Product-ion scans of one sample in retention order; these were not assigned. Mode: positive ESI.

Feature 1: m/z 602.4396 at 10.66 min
602.4379 : 4197 / 600.4191 : 1938 / 599.4636 : 916 / 545.3826 : 2700 / 493.2854 : 1926 / 490.3148 : 1094 / 488.3018 : 975 / 459.4672 : 833 / 434.2559 : 1070 / 433.2620 : 2283 / 226.0812 : 1450 / 225.0744 : 10000 / 207.0670 : 3091 / 197.0896 : 1046 / 195.1216 : 844 / 179.0723 : 1249 / 161.0583 : 820 / 101.0707 : 785

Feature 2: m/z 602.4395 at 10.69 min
602.4377 : 8115 / 583.5131 : 1188 / 546.3832 : 1334 / 545.5049 : 1462 / 545.3817 : 2230 / 493.2747 : 2742 / 491.3124 : 1992 / 490.3116 : 2705 / 408.2769 : 1279 / 295.1630 : 1188 / 281.1455 : 1682 / 226.0754 : 2668 / 225.0762 : 10000 / 207.0625 : 1609 / 197.0799 : 2432 / 179.0712 : 3474 / 124.0865 : 1188 / 99.0822 : 1371

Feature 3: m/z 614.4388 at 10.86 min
614.4440 : 10000 / 611.4720 : 1257 / 556.5367 : 1293 / 503.3153 : 1167 / 502.3124 : 2820 / 405.3032 : 1149 / 372.1744 : 1257 / 358.1587 : 1077 / 334.1386 : 1472 / 332.2156 : 1059 / 313.2790 : 1221 / 261.1654 : 1724 / 214.1428 : 1382 / 192.1239 : 1077 / 151.0990 : 1077 / 135.0422 : 1167 / 90.9843 : 1382 / 81.0676 : 1077

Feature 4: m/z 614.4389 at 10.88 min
614.4384 : 10000 / 541.3997 : 1476 / 504.3836 : 1063 / 504.3132 : 1732 / 503.3188 : 1555 / 502.3097 : 5137 / 497.4879 : 1437 / 371.1658 : 1102 / 315.1156 : 1398 / 310.1949 : 1240 / 260.1672 : 2284 / 249.2168 : 1142 / 245.0856 : 1240 / 215.0800 : 1299 / 205.1517 : 1260 / 188.1165 : 1122 / 180.1492 : 1260 / 161.0581 : 1181

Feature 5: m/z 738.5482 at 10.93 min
738.5524 : 10000 / 736.4899 : 2495 / 734.5625 : 1968 / 699.4863 : 1096 / 695.4651 : 1400 / 645.4155 : 1096 / 598.4871 : 1136 / 598.4547 : 1136 / 441.2370 : 1116 / 339.2846 : 1116 / 331.1254 : 1197 / 287.1925 : 1622 / 271.0937 : 1116 / 261.1810 : 1116 / 184.1042 : 1643 / 184.0739 : 6226 / 164.0130 : 1116 / 145.0831 : 1217

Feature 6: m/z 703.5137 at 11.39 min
703.5131 : 10000 / 701.5483 : 1495 / 700.5549 : 1581 / 592.3999 : 1859 / 591.3825 : 1432 / 564.5025 : 1475 / 563.5123 : 2008 / 532.4742 : 1346 / 471.3421 : 1324 / 387.2174 : 1475 / 254.0699 : 1495 / 185.0759 : 1902 / 184.0733 : 8481 / 153.0748 : 1304 / 151.0305 : 1304 / 146.0954 : 1282 / 125.0018 : 2222 / 124.0912 : 1688

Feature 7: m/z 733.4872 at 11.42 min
733.4839 : 6694 / 731.5493 : 1523 / 673.4644 : 1523 / 590.5453 : 1143 / 589.5215 : 1483 / 565.4104 : 1223 / 532.5150 : 1283 / 401.2312 : 1122 / 385.9586 : 1462 / 342.2680 : 1143 / 304.2652 : 1262 / 273.1038 : 1143 / 223.0855 : 1223 / 184.0736 : 10000 / 174.0836 : 1383 / 135.1206 : 1403 / 125.0828 : 1343 / 86.0419 : 1162

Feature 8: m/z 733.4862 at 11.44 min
733.4858 : 10000 / 730.6468 : 1663 / 730.5728 : 1481 / 730.5222 : 2754 / 688.4951 : 1403 / 649.2186 : 1481 / 592.5734 : 1610 / 589.5263 : 1481 / 447.1524 : 1428 / 443.1473 : 1428 / 333.2375 : 1324 / 326.8782 : 1923 / 297.1036 : 1506 / 280.0988 : 1403 / 279.0880 : 1532 / 262.1167 : 1403 / 184.0735 : 7842 / 110.0716 : 1766

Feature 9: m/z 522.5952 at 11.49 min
522.5969 : 10000 / 520.5806 : 907 / 519.4601 : 746 / 441.3501 : 654 / 353.2660 : 700 / 317.1693 : 654 / 311.1201 : 735 / 296.3102 : 964 / 268.3029 : 861 / 221.1481 : 666 / 215.0948 : 700 / 177.1313 : 654 / 151.1501 : 757 / 126.1143 : 723 / 125.0991 : 919 / 125.0673 : 677 / 101.0690 : 769 / 85.0986 : 735

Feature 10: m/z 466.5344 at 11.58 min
466.5372 : 10000 / 464.4939 : 1107 / 449.2442 : 1143 / 364.1874 : 1089 / 361.3517 : 1554 / 338.3848 : 1107 / 317.2932 : 1053 / 258.1447 : 1304 / 256.2702 : 1107 / 253.0791 : 1089 / 195.0803 : 1161 / 184.0710 : 1071 / 149.0922 : 1125 / 109.1035 : 2500 / 102.0745 : 1071 / 97.1038 : 1143 / 93.0703 : 1196 / 85.1004 : 1161

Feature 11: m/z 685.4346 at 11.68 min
685.4412 : 10000 / 629.4608 : 1104 / 548.4593 : 1104 / 547.4692 : 1409 / 482.2523 : 1121 / 428.2642 : 1002 / 371.2572 : 1002 / 312.2635 : 1069 / 301.0038 : 1053 / 295.1048 : 1104 / 277.1752 : 1036 / 268.9995 : 1155 / 260.1408 : 1121 / 190.0953 : 1086 / 187.0382 : 1494 / 180.9850 : 1036 / 155.0481 : 1053 / 137.0682 : 1019

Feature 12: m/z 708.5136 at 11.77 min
708.5151 : 989 / 665.4623 : 912 / 664.4588 : 4412 / 663.5264 : 1027 / 663.4557 : 6602 / 609.4009 : 1559 / 608.4468 : 1674 / 608.3976 : 5210 / 607.3938 : 9609 / 564.5073 : 1064 / 553.3332 : 1077 / 552.3383 : 1799 / 551.3323 : 10000 / 496.2765 : 1495 / 495.2674 : 5664 / 493.0656 : 875 / 439.2038 : 925 / 260.1612 : 1128

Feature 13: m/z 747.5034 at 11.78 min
747.5063 : 10000 / 687.4818 : 2444 / 666.5394 : 1192 / 609.3101 : 1273 / 461.3285 : 1232 / 373.2377 : 1273 / 335.2517 : 1273 / 308.0849 : 1172 / 291.2329 : 1495 / 262.1560 : 1111 / 251.0906 : 4868 / 240.9218 : 1273 / 202.0917 : 1152 / 184.1037 : 1152 / 184.0720 : 1273 / 164.9362 : 1252 / 161.0989 : 1536 / 140.0779 : 1333

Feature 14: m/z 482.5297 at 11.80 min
482.5286 : 10000 / 480.5502 : 2373 / 464.5480 : 1658 / 435.2618 : 871 / 329.2438 : 885 / 285.1919 : 927 / 285.0274 : 871 / 282.3151 : 1250 / 274.1626 : 857 / 258.3140 : 857 / 258.2788 : 1433 / 255.2859 : 899 / 255.2529 : 913 / 254.2832 : 1082 / 230.2514 : 1124 / 207.0352 : 899 / 116.0548 : 1854 / 62.8855 : 857

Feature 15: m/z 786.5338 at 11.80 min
783.5861 : 1324 / 783.5018 : 857 / 782.5822 : 1401 / 643.5993 : 903 / 607.3859 : 872 / 537.2640 : 934 / 466.3362 : 934 / 417.3889 : 919 / 334.9745 : 1075 / 311.0886 : 1013 / 245.1170 : 1044 / 227.1924 : 872 / 184.0729 : 10000 / 167.1669 : 841 / 146.9823 : 1090 / 125.0878 : 1791 / 124.0867 : 8164 / 123.0945 : 934

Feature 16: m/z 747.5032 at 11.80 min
747.5039 : 10000 / 711.5669 : 1949 / 688.4926 : 3228 / 687.4883 : 2588 / 605.5451 : 4951 / 548.3740 : 2236 / 527.4129 : 2236 / 495.2917 : 1917 / 391.2800 : 2013 / 358.1659 : 2108 / 308.2902 : 1949 / 291.1814 : 2045 / 252.1030 : 2908 / 251.0936 : 3962 / 209.1485 : 1885 / 185.0783 : 1949 / 184.0730 : 3098 / 124.0889 : 2013

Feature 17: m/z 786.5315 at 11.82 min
784.5941 : 1122 / 783.5664 : 1482 / 782.5562 : 878 / 725.5040 : 1136 / 724.4771 : 1554 / 582.7688 : 806 / 559.2064 : 892 / 449.3317 : 892 / 394.2415 : 878 / 363.0495 : 834 / 343.2389 : 935 / 235.1614 : 806 / 185.0752 : 1842 / 184.0745 : 7310 / 183.9628 : 806 / 146.9841 : 1223 / 127.1183 : 1007 / 124.0866 : 10000

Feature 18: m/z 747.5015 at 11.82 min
747.4999 : 10000 / 745.4328 : 1406 / 745.1561 : 1495 / 744.5546 : 1517 / 687.4730 : 2209 / 635.3829 : 2478 / 607.3954 : 1584 / 605.5397 : 1562 / 439.1512 : 1384 / 380.0604 : 1473 / 308.1988 : 1697 / 300.8107 : 1495 / 269.1025 : 2166 / 251.0921 : 6631 / 251.0461 : 2277 / 187.0872 : 1428 / 184.0752 : 2255 / 118.9765 : 1361

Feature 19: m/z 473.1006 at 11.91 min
473.1068 : 2903 / 471.3300 : 2108 / 471.2395 : 2834 / 471.1034 : 10000 / 407.3087 : 1616 / 333.2402 : 1405 / 326.1266 : 1780 / 293.2054 : 1499 / 283.1703 : 1451 / 220.1404 : 1545 / 212.9595 : 1616 / 184.8830 : 1428 / 173.1183 : 1476 / 172.1163 : 7637 / 135.1247 : 1359 / 128.1406 : 1451 / 123.0918 : 1335 / 116.0542 : 2131

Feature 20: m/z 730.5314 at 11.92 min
728.5166 : 1344 / 727.4759 : 2017 / 688.4435 : 1147 / 687.4376 : 3689 / 686.4395 : 10000 / 685.4330 : 5903 / 663.4908 : 1147 / 626.0236 : 1066 / 590.5189 : 4197 / 589.5179 : 3296 / 461.2234 : 1000 / 455.3384 : 1115 / 452.2769 : 1197 / 325.2728 : 1000 / 273.1259 : 1066 / 237.2599 : 1147 / 184.0758 : 3081 / 133.0829 : 1066

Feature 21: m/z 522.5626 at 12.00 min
522.5599 : 10000 / 520.5750 : 833 / 506.5600 : 547 / 318.2142 : 523 / 318.1326 : 539 / 284.2947 : 611 / 273.1036 : 531 / 271.2899 : 587 / 270.3185 : 595 / 270.2795 : 690 / 262.0522 : 523 / 261.2227 : 492 / 170.9635 : 547 / 124.0837 : 856 / 116.0534 : 531 / 110.1029 : 547 / 95.0889 : 508 / 81.0728 : 563

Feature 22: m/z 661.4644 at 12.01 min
661.4677 : 10000 / 659.5403 : 1379 / 659.4947 : 1234 / 612.5263 : 1247 / 607.3972 : 1578 / 602.4515 : 1035 / 551.3295 : 1247 / 550.3489 : 1035 / 549.3364 : 1499 / 495.2673 : 1406 / 419.2017 : 915 / 256.2318 : 902 / 251.0212 : 902 / 225.0767 : 2295 / 218.0726 : 928 / 203.1465 : 902 / 121.0716 : 875 / 96.9227 : 862

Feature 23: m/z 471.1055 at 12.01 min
471.1064 : 1820 / 469.4445 : 1292 / 469.3838 : 2074 / 393.2875 : 1467 / 286.0315 : 1605 / 231.1432 : 1311 / 197.0786 : 1194 / 191.1467 : 1174 / 175.1446 : 1194 / 172.1177 : 10000 / 157.0820 : 1155 / 148.9392 : 1272 / 145.0256 : 1272 / 126.9684 : 1155 / 116.0533 : 2290 / 107.0849 : 1155 / 97.0665 : 1194 / 80.9458 : 1703

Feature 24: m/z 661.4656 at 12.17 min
661.4659 : 10000 / 659.5552 : 571 / 659.5027 : 865 / 658.5046 : 1312 / 603.4461 : 588 / 602.4467 : 628 / 601.4460 : 945 / 550.3343 : 469 / 549.3365 : 447 / 494.5746 : 560 / 490.3300 : 803 / 489.3252 : 1278 / 437.2289 : 741 / 377.2014 : 560 / 226.0813 : 775 / 225.0768 : 2935 / 207.0647 : 668 / 179.0713 : 707

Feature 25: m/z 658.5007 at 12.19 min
658.5021 : 10000 / 601.4459 : 2183 / 601.4384 : 2976 / 549.3371 : 2201 / 546.3735 : 2448 / 377.1986 : 1232 / 370.6987 : 1409 / 243.0888 : 1902 / 227.0939 : 1250 / 226.0777 : 1672 / 225.0773 : 8838 / 207.0634 : 3027 / 197.0925 : 1057 / 189.0544 : 1091 / 178.1166 : 1057 / 161.0631 : 1215 / 134.1034 : 1091 / 115.0909 : 1390

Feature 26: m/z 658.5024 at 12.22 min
658.5064 : 10000 / 655.5096 : 2264 / 549.3347 : 5640 / 547.3881 : 1752 / 546.3855 : 1475 / 375.1363 : 1324 / 338.2054 : 1880 / 337.2099 : 1666 / 260.1621 : 1367 / 255.9584 : 1346 / 243.0892 : 1453 / 225.0767 : 4744 / 223.9353 : 1410 / 211.0962 : 1837 / 207.0660 : 1923 / 184.2382 : 1410 / 161.0596 : 1304 / 139.0982 : 1410

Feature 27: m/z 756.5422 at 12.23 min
756.5382 : 10000 / 711.5030 : 1217 / 709.5005 : 1194 / 585.3872 : 1460 / 570.1942 : 1438 / 427.1632 : 1217 / 325.1054 : 1194 / 320.1525 : 1283 / 317.1338 : 2235 / 316.9780 : 1283 / 260.1664 : 1482 / 185.0755 : 1239 / 184.0732 : 7944 / 179.1289 : 1416 / 164.0054 : 1194 / 158.1002 : 1283 / 144.1270 : 1194 / 125.0022 : 1925

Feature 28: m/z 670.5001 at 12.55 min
670.4978 : 10000 / 667.4005 : 1844 / 559.3780 : 1447 / 558.3777 : 2810 / 506.0986 : 1195 / 466.2106 : 1467 / 446.2422 : 1342 / 439.9679 : 1237 / 384.3271 : 1447 / 371.2303 : 1447 / 334.1375 : 1342 / 273.1558 : 1174 / 239.0977 : 1279 / 235.2802 : 1237 / 231.0582 : 1174 / 151.1718 : 1216 / 148.9850 : 1300 / 124.0866 : 1216

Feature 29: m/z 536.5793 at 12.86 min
536.5779 : 10000 / 492.5966 : 1681 / 434.1592 : 1909 / 321.1499 : 1681 / 319.8439 : 2080 / 301.1975 : 1624 / 284.2922 : 1538 / 282.3138 : 1567 / 279.0519 : 1567 / 270.2729 : 1995 / 264.2676 : 1709 / 254.2848 : 1595 / 200.9653 : 1567 / 198.2189 : 1824 / 177.1206 : 1653 / 139.1076 : 1624 / 125.0806 : 2478 / 101.0728 : 1965

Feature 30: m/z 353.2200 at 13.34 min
351.3326 : 854 / 295.1777 : 564 / 241.1060 : 547 / 240.1470 : 521 / 232.1504 : 1085 / 231.1367 : 1144 / 230.1411 : 10000 / 229.7579 : 581 / 186.1151 : 632 / 182.9316 : 555 / 171.0153 : 504 / 150.0960 : 581 / 149.0911 : 820 / 148.0872 : 9136 / 145.0829 : 521 / 144.0289 : 512 / 124.0871 : 1708 / 123.1207 : 521

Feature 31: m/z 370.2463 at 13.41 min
342.7824 : 1073 / 327.8741 : 1106 / 324.3255 : 1593 / 303.8661 : 1008 / 272.1602 : 1317 / 269.2658 : 1106 / 268.2639 : 5415 / 241.9370 : 1106 / 226.9793 : 1154 / 214.9166 : 1301 / 190.1145 : 1122 / 189.1100 : 1024 / 149.0837 : 1008 / 148.0855 : 2357 / 125.0901 : 2700 / 124.0876 : 10000 / 106.0915 : 1154 / 104.1087 : 992

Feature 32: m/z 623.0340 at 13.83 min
623.0261 : 10000 / 545.6255 : 6055 / 540.0018 : 8463 / 529.3905 : 5289 / 519.7209 : 6248 / 476.8593 : 5096 / 459.0071 : 5289 / 456.9950 : 5193 / 455.9836 : 9036 / 429.2398 : 5193 / 426.2429 : 5193 / 417.6725 : 7306 / 393.9694 : 5096 / 381.8374 : 5576 / 304.0672 : 5675 / 212.9396 : 5482 / 90.9018 : 5769 / 70.9822 : 5576

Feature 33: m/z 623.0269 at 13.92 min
557.7415 : 7676 / 541.0114 : 10000 / 508.9833 : 6396 / 493.7884 : 8725 / 469.7116 : 7212 / 457.2887 : 7910 / 455.9889 : 6631 / 448.9532 : 6284 / 439.8685 : 6514 / 432.0287 : 6514 / 415.9441 : 8725 / 351.9593 : 7563 / 336.7812 : 6514 / 324.8508 : 6631 / 204.9780 : 8374 / 136.9753 : 6631 / 116.9817 : 6396 / 86.0603 : 8144

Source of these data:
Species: Pseudomonas aeruginosa
MS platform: maXis
Sample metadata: strain: PACF08; treatment: bicarbonate
Data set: Bicarbonate and Pseudomonas 3D
